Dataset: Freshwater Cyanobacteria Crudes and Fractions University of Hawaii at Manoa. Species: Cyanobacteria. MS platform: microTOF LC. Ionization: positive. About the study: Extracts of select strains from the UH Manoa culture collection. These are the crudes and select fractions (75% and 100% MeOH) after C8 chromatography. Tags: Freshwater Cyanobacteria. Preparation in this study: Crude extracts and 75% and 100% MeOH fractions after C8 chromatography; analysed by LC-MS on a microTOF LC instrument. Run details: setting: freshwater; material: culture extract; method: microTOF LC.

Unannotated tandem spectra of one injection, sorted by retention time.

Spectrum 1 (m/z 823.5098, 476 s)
198.974	12
239.233	12
246.193	5
301.084	5
313.269	29
314.270	5
319.224	5
331.272	5
339.284	13
345.191	7
347.189	12
349.188	6
368.203	5
373.100	5
441.287	5
442.298	6
497.300	29
539.274	11
569.299	7
571.290	6
577.507	14
578.516	6
609.317	8
693.380	9
694.380	6
697.419	5
718.524	5
738.438	6
777.479	5
779.455	5
786.598	5
809.508	5
819.509	48
820.513	44
821.502	86
823.506	100

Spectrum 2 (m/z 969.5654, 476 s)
204.086	13
276.138	13
338.188	14
340.148	12
405.142	19
433.202	14
437.085	14
443.240	13
494.318	13
559.407	12
586.665	15
588.822	13
589.364	13
591.827	13
639.152	14
643.996	13
659.352	47
715.416	15
717.354	14
729.365	18
747.400	16
759.591	16
799.448	17
801.547	14
809.534	24
854.385	13
867.465	17
870.974	15
881.470	34
900.033	16
907.507	13
910.775	14
965.564	16
966.575	24
967.577	31
969.569	100

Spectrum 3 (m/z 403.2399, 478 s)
223.078	4
239.085	100
243.997	3
247.064	14
271.088	13
278.197	5
289.170	10
308.182	8
314.289	5
316.200	13
320.843	4
321.158	54
321.254	4
322.055	3
322.169	17
323.165	10
328.227	14
331.179	5
333.148	6
334.225	9
335.707	3
340.101	11
340.230	13
341.148	9
351.182	7
357.228	16
363.254	7
383.240	6
385.189	4
400.328	11

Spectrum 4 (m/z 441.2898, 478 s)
149.091	11
184.110	10
221.083	13
241.069	9
261.136	9
276.168	17
287.146	12
290.168	13
292.213	8
293.042	13
295.184	18
301.161	11
310.166	10
311.177	10
312.145	8
313.115	8
313.197	13
314.210	7
315.171	8
316.156	8
321.158	12
323.303	9
324.353	11
331.205	11
332.218	21
338.094	8
341.113	10
371.189	9
372.091	8
373.223	8
397.242	13
398.298	8
401.122	10
438.285	11
439.393	8
441.290	100

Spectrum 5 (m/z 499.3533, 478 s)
205.044	10
240.920	5
244.117	13
244.187	6
245.064	5
265.117	7
296.171	6
300.156	8
301.128	6
325.162	6
332.212	6
333.154	6
333.864	7
335.188	10
336.198	6
340.266	9
341.702	6
343.176	6
357.252	5
394.148	6
396.239	6
409.301	8
416.099	7
420.415	6
432.366	8
433.268	5
435.327	6
441.300	8
459.303	11
475.211	6
482.385	7
489.138	6
495.304	6
496.824	13
497.322	19
499.352	100

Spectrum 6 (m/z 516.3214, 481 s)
192.145	1
202.121	4
206.113	1
218.182	1
220.129	1
222.117	1
223.106	1
230.105	1
231.215	1
239.222	2
248.005	1
248.123	10
249.165	2
257.104	2
257.242	1
259.121	2
262.106	1
266.134	7
270.091	2
275.112	1
301.183	1
319.224	1
344.184	8
345.176	2
400.247	2
404.198	5
421.291	2
427.239	1
456.302	12
457.296	1
461.209	1
476.337	1
508.371	2
513.354	3
514.313	2
516.321	100

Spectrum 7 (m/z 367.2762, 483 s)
186.114	5
199.063	4
259.234	4
295.195	13
300.907	11
307.176	8
308.720	4
309.269	7
315.205	18
324.321	20
325.323	7
326.301	23
326.947	4
331.217	7
333.282	10
339.197	9
340.913	10
365.103	12
365.210	10
365.444	7
367.275	100

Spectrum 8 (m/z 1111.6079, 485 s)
206.196	3
212.988	3
263.035	3
275.207	4
313.272	5
340.183	3
341.301	3
364.104	4
375.789	4
415.255	3
484.314	3
491.368	4
493.278	4
519.083	4
527.857	3
561.278	3
563.319	4
612.490	4
633.219	4
635.354	3
688.899	3
758.906	4
802.477	4
803.511	4
833.000	4
853.975	4
864.514	3
879.025	4
914.993	4
930.484	3
1011.611	3
1081.175	4
1106.680	3
1108.651	5
1109.418	4
1111.613	100

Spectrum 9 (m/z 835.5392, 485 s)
241.232	4
313.264	7
317.189	4
319.218	7
320.216	4
326.120	5
351.251	4
353.259	5
418.261	4
419.161	4
485.775	5
510.255	4
512.749	4
523.268	4
537.296	19
539.312	20
540.305	7
583.242	7
587.454	15
588.472	8
594.824	4
611.457	6
613.480	12
643.452	7
655.511	4
674.497	6
695.468	4
719.433	4
730.483	4
777.440	5
787.488	6
789.419	5
831.506	7
832.517	6
833.520	16
835.537	100

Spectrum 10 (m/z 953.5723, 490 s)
195.001	4
313.266	9
314.266	7
317.120	5
339.079	4
352.138	5
363.314	4
403.172	4
405.124	5
457.181	4
485.167	8
487.199	5
497.301	5
524.172	5
525.234	5
527.695	4
537.306	6
541.204	5
542.916	4
558.200	6
559.205	19
560.208	14
563.250	5
585.424	4
587.230	6
617.216	4
659.367	11
660.362	6
661.356	4
681.390	4
791.506	4
792.522	4
815.450	4
949.587	6
951.550	17
953.576	100

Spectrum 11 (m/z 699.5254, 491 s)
145.094	6
223.163	6
226.068	6
267.083	8
286.153	7
289.202	8
310.088	6
313.270	7
327.143	6
351.218	6
361.252	6
364.117	6
385.348	7
396.810	7
414.255	7
452.152	8
468.771	9
495.830	10
525.253	8
535.352	7
551.714	6
559.332	6
561.339	6
583.190	7
591.440	9
595.353	7
605.396	7
607.389	6
624.379	7
634.869	7
654.472	13
692.484	6
696.423	10
696.557	14
697.503	44
699.528	100

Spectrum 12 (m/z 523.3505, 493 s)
161.052	4
229.097	3
235.050	4
242.066	4
243.102	3
245.104	3
246.134	2
265.242	2
266.136	6
267.031	3
292.147	2
324.921	4
329.140	4
371.254	3
381.246	2
387.218	2
395.250	2
406.353	2
425.383	3
427.305	3
434.357	2
445.091	3
456.255	2
466.249	3
467.199	4
477.214	2
488.321	2
503.295	4
504.283	3
505.385	2
514.382	2
518.693	2
519.352	3
520.364	8
521.330	14
523.353	100

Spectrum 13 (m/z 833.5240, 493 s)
253.062	3
279.230	3
284.990	3
301.132	3
303.223	3
313.267	8
317.189	3
319.220	10
321.220	3
349.237	4
351.237	3
353.267	3
375.249	5
413.257	3
476.194	3
476.352	3
502.346	3
533.230	3
535.281	4
537.298	14
538.290	8
539.306	6
554.158	3
555.810	3
575.257	4
587.456	12
588.463	3
589.464	8
590.482	6
591.482	4
604.467	5
667.391	3
672.469	5
830.492	3
831.513	12
833.527	100

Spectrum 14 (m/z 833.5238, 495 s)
184.076	8
261.229	7
265.097	8
313.272	19
319.225	11
349.237	7
400.731	7
408.051	7
413.253	7
418.325	9
428.294	8
455.234	7
464.255	6
473.332	9
475.195	17
475.378	9
477.319	9
537.297	18
538.303	7
539.290	7
587.454	20
588.452	9
589.472	13
590.479	14
603.443	22
604.458	14
605.499	7
667.396	7
668.413	7
698.435	7
796.484	7
814.458	13
814.563	10
830.566	14
831.506	32
833.530	100

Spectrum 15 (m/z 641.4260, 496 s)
219.163	5
232.107	6
246.173	4
291.189	9
292.186	4
295.239	5
305.046	4
308.249	5
313.263	20
315.193	8
317.210	5
320.216	4
331.051	6
335.112	4
335.252	4
344.169	4
348.332	5
351.230	5
365.322	6
384.301	9
391.243	5
460.828	5
472.782	4
475.322	5
498.310	6
513.312	5
549.187	5
556.291	4
574.250	5
622.390	9
623.409	4
625.447	4
638.337	5
639.411	36
639.749	9
641.434	100

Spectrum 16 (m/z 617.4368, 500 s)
165.065	3
246.904	3
247.916	3
267.931	3
269.945	3
280.221	2
291.188	10
292.197	3
293.130	3
293.220	3
309.235	6
311.087	4
311.312	3
313.273	6
314.277	4
322.112	3
325.231	4
331.295	3
339.150	3
347.226	9
349.242	4
363.261	3
381.283	3
400.246	4
455.996	3
457.989	3
528.267	3
531.333	3
537.996	3
540.003	6
590.773	3
606.196	3
613.399	3
614.455	5
615.411	17
617.435	100

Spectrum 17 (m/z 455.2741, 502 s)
184.067	17
259.090	11
273.107	14
275.133	9
283.249	7
290.146	12
301.878	15
315.194	8
315.975	8
316.152	13
326.117	8
329.117	25
331.214	11
343.259	11
350.382	9
352.066	8
369.243	14
381.370	9
385.189	7
386.228	8
411.160	8
413.244	10
416.269	9
416.386	9
434.224	9
435.425	10
437.418	10
438.331	11
439.367	11
452.288	12
452.477	9
452.708	6
453.115	6
453.251	23
453.428	21
455.273	100

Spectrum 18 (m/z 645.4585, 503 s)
164.026	4
276.170	3
280.104	3
281.118	3
296.171	4
309.246	3
312.137	4
313.270	6
317.098	3
317.211	5
319.226	7
322.261	3
335.223	3
336.190	3
349.215	12
366.078	3
367.201	3
374.196	3
375.248	4
440.945	3
449.378	4
453.359	3
464.750	4
480.377	3
526.261	4
529.425	3
578.320	3
583.806	3
584.384	4
587.462	3
611.386	3
622.231	4
625.414	3
641.428	5
643.443	51
645.461	100

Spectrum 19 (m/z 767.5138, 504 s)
194.998	14
229.150	7
236.155	8
239.172	10
257.205	7
275.196	24
289.137	8
297.269	8
313.267	100
315.277	10
317.109	7
349.224	10
367.252	14
424.332	10
427.700	8
455.242	9
468.423	8
483.838	8
495.351	13
497.307	13
573.477	9
575.489	17
587.450	37
588.461	25
590.471	13
591.490	19
592.491	32
593.498	9
597.465	8
603.426	8
605.469	19
666.563	10
673.245	8
694.851	8
764.493	31
765.501	39

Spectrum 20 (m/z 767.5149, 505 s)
163.105	13
172.125	13
184.059	13
219.200	12
239.231	12
243.211	17
251.236	12
275.190	16
313.268	100
314.273	28
341.313	13
351.241	22
469.282	13
477.364	15
507.396	21
574.477	17
575.499	20
576.497	22
587.347	13
587.463	21
591.495	33
592.486	37
593.497	28
603.445	15
605.472	26
606.463	13
690.406	15
716.782	16
733.565	13
741.725	13
763.490	25
764.372	16
764.475	23
764.638	13
765.497	63
767.511	21

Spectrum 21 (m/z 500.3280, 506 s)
256.083	4
268.094	4
270.165	4
275.196	2
281.129	5
294.210	6
315.126	2
327.143	4
358.917	4
362.088	3
385.264	2
395.225	5
398.768	3
402.341	5
404.338	3
412.713	2
415.138	5
428.821	2
433.043	2
435.327	4
436.312	4
441.373	3
443.183	3
451.312	2
456.342	4
457.318	4
461.362	3
462.334	3
468.937	7
479.864	5
484.371	5
494.822	2
497.341	11
498.460	6
498.715	2
500.323	100

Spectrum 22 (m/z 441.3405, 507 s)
154.059	4
168.068	2
214.955	3
218.098	5
231.205	3
233.119	3
237.077	5
245.104	3
258.024	4
270.238	3
274.119	3
293.293	4
296.873	3
302.191	2
312.145	3
315.160	3
319.965	3
324.060	3
327.212	3
330.008	3
338.082	3
356.085	2
366.139	3
367.286	2
371.145	3
373.075	2
381.084	3
395.212	2
397.369	3
403.287	3
425.252	4
426.304	5
437.218	4
439.184	2
439.326	15
441.344	100

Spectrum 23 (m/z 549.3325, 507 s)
148.073	4
161.052	4
185.115	5
189.048	4
194.068	5
207.066	6
207.130	4
223.087	4
225.066	7
226.144	4
232.117	4
235.138	4
275.048	4
281.129	5
291.255	4
298.336	4
310.144	4
323.062	4
333.235	4
338.234	4
342.185	4
377.186	17
387.118	4
433.234	4
437.204	11
452.111	4
484.399	4
489.307	33
490.300	6
491.293	4
492.316	5
515.365	4
545.401	4
546.383	7
547.376	9
549.333	100

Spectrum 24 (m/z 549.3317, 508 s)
162.048	3
169.152	3
189.046	3
207.060	6
220.117	2
225.071	14
226.068	3
227.085	2
230.101	3
249.072	3
265.086	2
267.118	3
277.209	2
281.140	3
303.112	2
308.283	2
349.244	2
377.198	4
378.174	5
433.256	5
436.379	3
437.208	6
438.226	5
457.399	3
489.307	26
490.311	8
491.316	6
502.323	3
505.342	6
526.715	3
539.831	3
544.313	3
545.404	2
546.434	4
547.397	4
549.335	100

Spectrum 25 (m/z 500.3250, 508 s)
175.107	10
205.080	8
226.068	16
237.097	8
290.092	5
293.151	5
307.142	5
310.245	5
313.278	6
322.865	11
358.096	4
369.219	7
391.205	14
397.268	5
411.289	6
413.257	6
419.304	5
420.807	6
438.338	7
439.393	4
452.179	5
455.275	5
456.303	5
457.249	5
460.349	5
462.389	5
480.450	6
481.331	7
481.485	6
496.270	6
496.440	5
497.359	11
497.477	6
498.302	4
498.453	9
500.327	100

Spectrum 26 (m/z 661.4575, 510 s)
163.072	2
239.241	3
274.161	3
303.211	2
313.278	5
331.163	2
334.120	2
353.156	2
353.251	3
363.209	3
380.238	2
394.326	2
404.248	4
405.217	2
419.307	3
420.179	2
489.265	3
491.241	3
512.720	4
519.338	5
530.346	5
531.319	3
561.351	3
571.153	3
580.300	3
603.453	2
614.432	3
615.438	2
639.426	3
640.407	2
658.472	7
658.761	7
659.090	8
659.436	16
659.798	3
661.456	100

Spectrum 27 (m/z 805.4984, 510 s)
184.068	26
195.000	18
313.269	6
331.182	6
332.181	4
333.199	10
381.345	5
425.173	4
460.746	5
495.288	5
497.297	25
549.261	6
571.305	4
572.311	4
580.791	6
597.361	4
605.302	4
629.455	12
630.480	4
637.422	4
673.375	4
674.362	4
682.423	4
697.421	6
749.448	4
767.447	9
771.160	4
771.302	5
784.569	4
785.559	6
794.758	4
795.855	5
801.558	7
802.563	11
803.513	15
805.498	100

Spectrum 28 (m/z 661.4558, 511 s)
201.119	4
239.084	3
269.233	3
284.151	3
294.265	3
299.229	3
325.139	4
345.234	3
349.185	4
375.164	3
404.889	4
410.243	3
418.196	3
428.703	4
434.822	5
447.230	4
449.256	3
491.340	4
508.313	3
529.292	3
530.337	4
531.323	4
559.437	6
560.493	4
571.341	5
572.342	5
575.411	4
599.417	5
622.024	4
636.946	4
656.904	5
658.442	12
659.097	9
659.438	19
659.767	4
661.459	100

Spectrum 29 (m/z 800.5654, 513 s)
184.069	100
185.072	8
236.097	8
272.128	8
283.153	11
314.263	10
328.212	8
331.196	8
333.270	8
373.112	14
373.235	15
378.215	8
438.766	8
467.369	10
488.240	8
505.385	8
507.767	8
547.470	13
572.494	9
589.488	10
613.486	17
614.483	13
624.332	10
627.457	27
628.471	14
629.476	13
631.505	13
650.404	8
673.352	8
736.453	9
758.415	8
784.576	8
796.513	16
797.524	11
798.508	23
800.572	65

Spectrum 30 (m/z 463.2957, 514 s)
243.221	2
256.889	1
263.159	2
263.894	2
270.238	2
272.128	1
288.130	2
291.102	2
303.289	2
306.138	2
321.209	1
330.159	1
334.412	2
339.150	2
344.843	1
351.170	9
353.204	2
354.187	4
385.277	2
395.390	2
401.357	1
407.261	3
415.138	2
417.127	2
423.302	2
440.650	2
443.344	2
448.378	2
460.404	1
461.336	2
463.295	100

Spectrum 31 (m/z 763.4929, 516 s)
183.162	10
184.065	20
233.148	10
257.114	8
275.194	16
279.231	14
289.137	8
293.201	10
301.206	8
313.271	28
335.252	8
354.271	9
387.231	9
423.479	10
453.283	11
454.133	11
469.276	11
489.068	12
495.287	13
497.301	11
511.258	11
548.437	8
575.480	9
576.499	18
589.474	11
590.475	13
591.493	100
592.503	30
593.510	12
603.450	10
693.625	9
698.317	10
718.519	10
760.548	27
761.490	25
761.848	10

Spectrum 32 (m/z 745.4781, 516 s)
184.067	11
217.101	5
239.231	5
292.162	6
309.254	5
313.263	17
315.228	7
319.079	5
325.211	5
326.025	5
329.183	5
422.417	8
461.264	5
464.310	6
467.351	5
501.210	5
549.460	5
561.429	9
564.212	5
569.436	8
571.458	6
573.459	7
574.476	5
575.497	43
576.503	12
605.678	6
681.773	5
706.494	6
709.423	5
710.482	5
731.086	6
741.815	16
742.136	10
742.505	6
743.541	10
745.480	100

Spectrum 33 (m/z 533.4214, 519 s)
150.050	2
195.108	3
209.119	4
219.075	2
236.047	2
237.119	16
238.128	2
245.104	2
255.130	100
256.135	21
257.134	3
258.147	3
283.163	2
321.197	2
327.235	2
331.098	2
355.051	2
391.382	2
407.304	2
421.252	2
423.282	2
429.350	2
433.228	3
442.016	3
443.398	2
453.386	2
466.387	4
487.335	2
489.344	2
495.290	2
513.368	2
520.385	2
529.307	2
530.380	3
531.371	9
533.417	27

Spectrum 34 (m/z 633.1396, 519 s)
167.069	19
175.081	18
202.115	17
221.102	18
248.126	64
250.150	19
264.163	23
266.134	62
267.093	20
273.107	21
280.168	18
293.168	76
294.167	22
306.138	23
308.138	18
318.177	21
322.249	23
335.086	18
337.063	19
350.203	21
366.102	25
372.201	18
373.174	20
390.146	32
433.282	18
495.418	18
512.461	18
534.144	25
534.453	20
547.157	18
584.314	20
590.448	22
593.410	18
630.444	25
631.424	34
633.136	100

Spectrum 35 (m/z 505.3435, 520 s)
130.827	8
165.122	7
183.074	5
209.034	10
210.113	9
225.030	14
226.845	8
227.047	100
228.056	16
229.058	7
260.138	6
270.186	6
277.135	6
293.140	5
297.181	7
311.020	7
331.074	12
351.182	8
369.795	7
393.264	9
394.250	8
407.806	9
427.265	7
442.311	8
447.245	9
458.204	5
465.368	9
479.305	8
485.409	7
487.380	10
488.335	5
489.262	8
501.301	10
502.389	14
503.354	19
505.338	41

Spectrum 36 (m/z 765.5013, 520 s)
231.132	3
243.076	3
251.230	3
261.219	3
263.221	4
311.253	3
313.267	11
326.203	3
348.059	3
367.242	4
369.133	3
395.301	5
436.259	3
450.189	3
460.294	4
461.211	3
465.362	3
495.281	14
497.299	7
509.264	4
510.258	3
511.285	4
570.879	3
575.487	3
587.453	4
591.497	16
592.487	10
593.516	3
595.466	3
673.973	3
720.456	3
742.142	3
761.980	3
762.586	5
763.482	54
765.500	100

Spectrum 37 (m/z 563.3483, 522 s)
179.070	4
197.074	7
204.096	2
208.132	2
215.093	3
231.060	2
236.130	2
239.101	3
279.085	3
285.130	3
339.098	2
388.242	2
391.199	11
392.204	4
448.258	8
449.261	3
450.262	2
451.222	10
463.953	2
490.422	3
499.385	2
503.326	8
504.336	4
506.217	2
520.295	3
521.519	3
524.347	2
530.416	3
545.443	3
546.442	2
551.700	2
552.838	2
559.401	2
560.384	42
561.385	25
563.345	100

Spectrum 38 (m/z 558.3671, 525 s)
172.125	5
179.111	7
182.988	5
206.104	4
207.099	5
216.097	4
236.126	5
254.136	9
275.133	5
276.117	5
277.114	7
300.896	7
303.211	6
305.165	8
306.171	5
334.128	9
335.217	7
345.104	10
388.234	11
389.253	8
406.417	6
446.242	30
447.244	8
448.253	11
453.359	5
463.116	6
479.361	6
487.335	5
500.366	14
512.446	5
541.431	5
554.400	8
554.876	6
555.409	13
556.110	6
558.370	100

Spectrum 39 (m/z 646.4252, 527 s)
189.112	4
206.122	4
216.125	7
234.151	4
235.136	4
262.013	4
262.137	5
280.143	6
291.190	6
302.130	3
314.278	4
333.189	4
334.213	6
347.212	4
348.210	4
375.171	4
391.201	4
396.252	3
414.248	7
415.259	4
460.732	4
474.274	13
526.389	8
534.296	8
535.298	3
566.228	3
584.394	5
586.407	17
587.423	5
588.359	4
642.452	4
643.458	21
643.779	5
644.099	8
644.426	16
646.431	100

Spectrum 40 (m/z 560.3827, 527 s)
144.090	3
177.082	9
179.068	2
191.095	3
193.118	7
209.135	2
236.123	4
247.127	5
251.123	3
252.123	2
254.136	9
255.141	4
274.101	6
279.091	3
290.244	3
295.182	6
305.173	8
314.176	2
349.249	3
386.223	4
388.239	19
389.240	6
413.280	6
446.244	5
448.256	7
449.259	5
450.322	3
455.328	2
461.252	3
498.342	8
499.347	5
500.363	30
501.366	8
557.404	3
558.373	25
560.383	100
